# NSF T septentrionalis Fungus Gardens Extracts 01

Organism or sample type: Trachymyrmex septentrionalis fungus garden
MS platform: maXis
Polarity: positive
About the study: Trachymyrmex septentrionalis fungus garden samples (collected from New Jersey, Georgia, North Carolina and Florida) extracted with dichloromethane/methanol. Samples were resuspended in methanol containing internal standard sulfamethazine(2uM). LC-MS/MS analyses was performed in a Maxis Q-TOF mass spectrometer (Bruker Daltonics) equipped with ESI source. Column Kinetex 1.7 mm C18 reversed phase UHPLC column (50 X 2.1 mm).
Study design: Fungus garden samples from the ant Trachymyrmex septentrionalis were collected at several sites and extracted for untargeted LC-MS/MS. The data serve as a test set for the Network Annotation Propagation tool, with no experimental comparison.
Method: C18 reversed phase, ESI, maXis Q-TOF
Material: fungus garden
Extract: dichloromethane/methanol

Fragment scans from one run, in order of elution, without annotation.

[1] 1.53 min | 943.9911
strong (>30%): 943.993
medium (5-30%): 283.105 586.574 713.903 669.145 424.473 455.081 627.082 455.984 530.976 544.984 507.497 281.128 556.680
weak (<5%): 560.995 523.973 446.722 223.062

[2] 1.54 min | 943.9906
strong (>30%): 943.987
medium (5-30%): 283.118 922.006 498.497 497.861 253.009 657.978 709.097 374.065 912.984 674.975 733.941 825.959 568.146 589.089
weak (<5%): 699.159 715.005 776.834

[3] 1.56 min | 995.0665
strong (>30%): 922.011
medium (5-30%): 923.006 284.128 558.051 924.009 626.269 747.054 610.928 473.984 753.073 927.430 924.056 737.993 870.656 502.166 748.983 925.006
weak (<5%): 553.064

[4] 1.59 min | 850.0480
strong (>30%): 808.004
medium (5-30%): 809.000 810.017 409.951
weak (<5%): 454.169

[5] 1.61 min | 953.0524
strong (>30%): 922.019 923.008
medium (5-30%): 352.027 283.115 459.045 924.003 824.953 544.911 423.484 589.008 480.010 338.798 734.516 821.503 448.521 677.069 737.194 461.168

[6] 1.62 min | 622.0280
strong (>30%): 622.024
medium (5-30%): 540.012 434.005 364.006 541.017 397.218 363.004 541.186 315.078 430.900 618.019 406.467 358.967 414.999 295.178 344.976 358.993 483.053

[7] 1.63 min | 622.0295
strong (>30%): 622.031
medium (5-30%): 539.998 558.017 446.950 512.195 358.794 424.912 541.003 219.133 350.975 427.122 297.970 415.963 493.146 603.024
weak (<5%): 466.992 398.915 416.976

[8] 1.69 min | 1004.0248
strong (>30%): 943.991
medium (5-30%): 651.538 787.352 771.984 692.867 760.794 594.669 710.019 667.888 731.963 626.655 720.858 382.711 760.372 586.953 792.904 520.647 735.795

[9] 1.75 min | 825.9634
strong (>30%): 825.971
medium (5-30%): 693.991 733.836 486.870 256.927 653.231 663.103 439.016 484.821 390.941 729.109 750.842 565.829 633.037 621.139 422.388 407.165 732.165

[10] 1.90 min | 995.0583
strong (>30%): 922.011 923.012
medium (5-30%): 924.028 414.106 333.161 633.813 319.913 582.867 590.650 922.181 899.917 990.877 472.940 897.093 646.783 915.965 681.771 406.896

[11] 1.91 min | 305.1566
strong (>30%): 305.155
medium (5-30%): 231.032 252.924 285.096 250.093 244.897 291.036 278.864 217.182 212.041 299.184 297.067 223.041 288.111 219.052 286.130
weak (<5%): 217.013

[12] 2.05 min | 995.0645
strong (>30%): 922.005
medium (5-30%): 923.014 709.417 922.093 617.272 646.223 692.011 749.999 924.022 777.106 924.060 409.200 507.887 704.774 508.903 787.898 259.940
weak (<5%): 794.938

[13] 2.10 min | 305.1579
strong (>30%): 305.155
medium (5-30%): 261.008 270.042 277.122 268.960 288.097
weak (<5%): 264.098

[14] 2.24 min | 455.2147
strong (>30%): 215.138
medium (5-30%): 195.084 302.070 282.077 265.039 382.175 212.941 427.191 216.141 296.992 275.117 195.056 217.141 316.046 215.171 321.936 323.123 209.156

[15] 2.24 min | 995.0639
strong (>30%): 922.017 923.015
medium (5-30%): 941.041 710.698 970.935 301.078 922.089 508.857 639.960 722.890 907.157 310.123 305.215 743.122 608.263 638.881 710.997 515.139

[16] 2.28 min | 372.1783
strong (>30%): 197.127 198.132
medium (5-30%): 257.098 224.017 225.122 201.167 331.894 319.087 234.089 254.994 256.961 299.094 280.994 186.049 247.108 209.079 209.102 244.935

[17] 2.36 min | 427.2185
strong (>30%): 215.139
medium (5-30%): 216.141 227.093 187.091 204.115 369.037 372.066 307.073 211.111 314.175 261.064 211.051 197.128 377.234 231.065 298.151 185.093 301.077

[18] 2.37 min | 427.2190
strong (>30%): 215.139
medium (5-30%): 195.076 292.120 320.216 184.148 245.174 216.137 264.132 283.068 424.253 296.169 201.016 315.182 191.951 213.117 390.202 236.091 367.242

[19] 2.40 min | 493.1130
strong (>30%): 301.072
medium (5-30%): 215.032 179.127 402.076 245.068 303.061 201.167 217.023 428.140 364.120 286.120 411.878 311.138 233.083 379.315 291.083 303.093 302.088

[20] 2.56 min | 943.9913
strong (>30%): 943.991
medium (5-30%): 667.022 424.490 682.216 611.559 687.651 629.973 351.052 665.032 675.089 540.588 566.130 235.096 404.466 587.002 605.958 321.125 337.105

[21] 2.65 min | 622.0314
strong (>30%): 622.029
medium (5-30%): 540.005 558.043 309.949 502.180 343.152 574.976 245.129 323.159 358.097 230.079 619.145 289.939 337.059 435.986 336.120 341.090 273.088

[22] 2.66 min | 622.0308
strong (>30%): 622.029
medium (5-30%): 558.019 287.031 540.014 400.075 202.073 494.116 470.899 541.017 295.078 418.959 455.993 446.381 216.117 310.197 477.978 477.180 413.258

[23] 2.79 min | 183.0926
strong (>30%): 183.092
medium (5-30%): 179.064 118.022
weak (<5%): 167.057 168.067 169.072

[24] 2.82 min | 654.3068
strong (>30%): 373.172 226.119 356.150
medium (5-30%): 457.146 441.165 357.148 272.177 375.141 473.100 428.028 505.276 291.187 474.236 227.128 349.093 466.727 630.799 638.284

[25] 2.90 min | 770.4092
strong (>30%): 560.274 561.275 496.274
medium (5-30%): 395.230 770.406 542.262 587.357 457.125 494.535 665.589 330.973 445.070 497.280 210.087 548.576 247.107 752.386 463.519

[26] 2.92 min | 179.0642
strong (>30%): 179.063
medium (5-30%): 177.048
weak (<5%): 166.020 163.026 164.043

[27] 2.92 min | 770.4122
strong (>30%): 560.268 561.283
medium (5-30%): 706.401 587.747 562.264 770.412 531.188 467.135 496.277 477.142 499.207 352.201 211.144 495.181 500.961 736.256 296.827 381.151

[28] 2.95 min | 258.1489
strong (>30%): 213.092
medium (5-30%): 195.080 185.099 198.064 214.099 202.098 171.088 208.091 210.132 205.108 241.136 229.049 183.078 174.058 183.097
weak (<5%): 197.096 249.084 215.125

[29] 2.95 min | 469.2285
strong (>30%): 229.153
medium (5-30%): 321.132 333.133 317.015 219.029 207.121 269.074 452.227 277.134 197.091 259.109 255.101 202.120 230.162 259.998 302.141 355.185 436.081

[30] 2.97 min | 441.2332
strong (>30%): 229.154
medium (5-30%): 438.241 185.095 439.243 220.111 292.048 197.127 214.089 331.961 333.205 252.057 361.101 195.151 223.101 314.213 297.995 238.106 218.989

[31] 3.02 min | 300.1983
strong (>30%): 202.107 216.121 239.087
medium (5-30%): 283.102 193.140 228.125 242.138 197.137 258.162 202.133 218.049 184.067 248.878 183.171 200.126 223.077 191.102 202.050

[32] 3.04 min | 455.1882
strong (>30%): 239.089
medium (5-30%): 213.092 240.089 329.660 324.121 262.104 350.985 197.108 174.117 311.205 209.049 264.058 374.032 292.087 396.158 305.036 254.917 315.201

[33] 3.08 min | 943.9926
strong (>30%): 943.990
medium (5-30%): 201.058 845.328 677.223 496.128 534.192 679.644 577.029 408.696 902.000 635.237 651.206 680.067 833.052 536.040 632.080 256.164 404.494

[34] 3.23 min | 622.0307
strong (>30%): 622.028 213.122 308.194
medium (5-30%): 209.131 407.262 540.002 418.505 214.130 558.025 183.150 413.245 520.250 181.054 247.112 263.136 311.160 477.997 316.193

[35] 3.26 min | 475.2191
strong (>30%): 263.141
medium (5-30%): 336.120 404.081 458.196 233.095 296.075 456.100 265.080 186.087 206.092 338.171 466.237 211.072 276.085 297.909 351.127 319.083 263.112

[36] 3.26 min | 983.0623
strong (>30%): 922.006
medium (5-30%): 923.006 431.484 801.264 765.088 845.276 695.477 725.668 584.088 601.975 694.041 745.485 484.951 541.571 679.061 794.234 809.224 489.196

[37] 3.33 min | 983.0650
strong (>30%): 922.012
medium (5-30%): 922.998 923.031 922.102 327.090 701.485 791.092 341.124 803.976 594.790 223.145 845.220 727.252 492.238 665.706 436.277 823.228 668.410

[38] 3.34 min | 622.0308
strong (>30%): 622.031 213.124
medium (5-30%): 531.613 408.262 309.197 415.133 619.381 379.278 448.096 339.660 308.197 489.540 414.238 549.278 369.928 498.349 256.073 331.965

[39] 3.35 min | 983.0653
strong (>30%): 922.008 923.013
medium (5-30%): 924.024 752.293 717.676 298.990 658.153 685.536 425.440 644.253 256.133 681.055 663.299 695.261 638.663 805.160 602.809 453.204

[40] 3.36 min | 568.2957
strong (>30%): 197.133 265.151 338.136 328.222 320.128 370.053 241.086
medium (5-30%): 438.006 232.964 385.224 312.190 469.250 242.081 347.077 303.086 505.130 237.133 231.170

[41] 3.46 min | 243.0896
strong (>30%): 216.075 243.088 198.064 172.089 181.067 209.030
medium (5-30%): 170.077 199.066 190.077 229.078 200.080 182.078 206.108 236.000 207.092 226.060 197.106 172.183

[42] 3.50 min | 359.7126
strong (>30%): 216.128 211.088 337.175 213.093 202.113 265.089 235.103
medium (5-30%): 255.182 339.179 324.214 228.985 321.677 275.161 197.141 303.146 358.191 201.074 215.150

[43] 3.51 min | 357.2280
strong (>30%): 216.125 202.106 251.088 217.120 341.240 303.161
medium (5-30%): 213.086 235.191 254.980 307.072 218.101 315.031 332.044 203.102 199.065 244.167 337.172 253.158

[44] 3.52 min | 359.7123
strong (>30%): 324.221 202.107 216.120 297.175 337.674 233.069 277.114 337.169 339.235 295.105 357.179 227.191 326.918 303.107 248.097 218.099 357.227 204.100

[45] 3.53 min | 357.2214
strong (>30%): 216.122 202.109
medium (5-30%): 183.084 267.053 242.140 211.152 240.109 280.209 262.124 294.191 219.060 340.084 183.124 254.196 297.103 217.125 229.118 239.108

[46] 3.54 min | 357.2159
strong (>30%): 202.108 216.123 227.137
medium (5-30%): 324.222 225.102 250.150 217.126 245.142 229.122 227.089 262.704 339.224 301.019 319.895 231.146 264.168 299.046 311.089

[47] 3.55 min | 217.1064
strong (>30%): 182.087 181.076 190.008 167.074

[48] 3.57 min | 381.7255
strong (>30%): 359.182 271.134 361.189 331.117 196.085 319.149 195.114 217.102 225.169 264.143 281.125 193.155 333.058 326.076 199.108 235.118 241.118 261.155

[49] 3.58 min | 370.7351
strong (>30%): 295.072 198.099 369.184 241.188 304.115 246.122 225.093 264.164 296.054 273.257 253.076 258.247 351.185 274.968 278.134 351.089 356.065 321.075

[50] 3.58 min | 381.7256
strong (>30%): 359.178 284.141 315.664 312.185 379.161 379.686 272.951 201.082 249.108 349.168 302.224 289.082 209.130 270.027 218.099 263.127 291.788 343.192

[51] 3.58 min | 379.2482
strong (>30%): 377.163 217.010 359.688 235.030 218.081 262.129 279.089 289.163 240.111 325.196 359.185 322.657 215.078 311.077 359.235 323.150 335.189 233.069

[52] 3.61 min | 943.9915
strong (>30%): 943.994
medium (5-30%): 419.983 349.185 617.914 679.006 765.616 761.446 217.116 722.070 585.186 695.227 309.975 509.120 903.007 235.097 323.147 414.204 692.235

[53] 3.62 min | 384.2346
strong (>30%): 205.132 183.150
medium (5-30%): 178.120 184.158 338.985 257.083 181.161 271.937 294.940 309.164 256.121 247.100 311.123 321.106 240.089 177.067 288.101 294.195

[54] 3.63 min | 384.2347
strong (>30%): 183.150 205.131
medium (5-30%): 178.122 184.149 174.096 228.058 321.199 210.155 226.122 358.162 195.111 197.996 302.108 189.092 199.148 382.192 269.158 323.231

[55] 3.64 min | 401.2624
strong (>30%): 277.095 399.275 240.112 287.171 350.125 399.195 299.057 341.011 230.976 191.027 211.066 384.254 271.138 323.241 375.244 383.080 354.088 384.191

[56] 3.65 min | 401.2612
strong (>30%): 212.125 328.199 209.091 277.042 290.127 178.119 219.100 381.194 225.166 306.145 195.124 277.095 222.114 312.118 335.148 181.105 313.068 261.037

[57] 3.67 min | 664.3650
strong (>30%): 326.208 229.153
medium (5-30%): 327.211 311.170 230.158 481.437 312.176 423.051 226.085 269.762 643.772
weak (<5%): 178.122 402.210 454.939 217.026 285.061 231.098 337.145

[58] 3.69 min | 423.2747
strong (>30%): 403.205 239.149 195.124 406.277 406.208 262.158 387.181 348.206 407.171 263.117 343.123 366.890 321.830 409.188 175.104 340.229 278.203 403.716

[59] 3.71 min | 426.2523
strong (>30%): 403.716 231.105 403.212 314.172 217.125 331.134 345.057 317.112 301.154 315.060 411.120 271.102 215.146 209.131 267.090 309.175 328.669 283.134

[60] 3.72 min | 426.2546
strong (>30%): 269.133 239.122 395.292 408.265 264.058 288.117 231.035 324.194 301.045 230.050 349.110 260.101 277.089 316.905 308.107 377.208 295.706 370.704
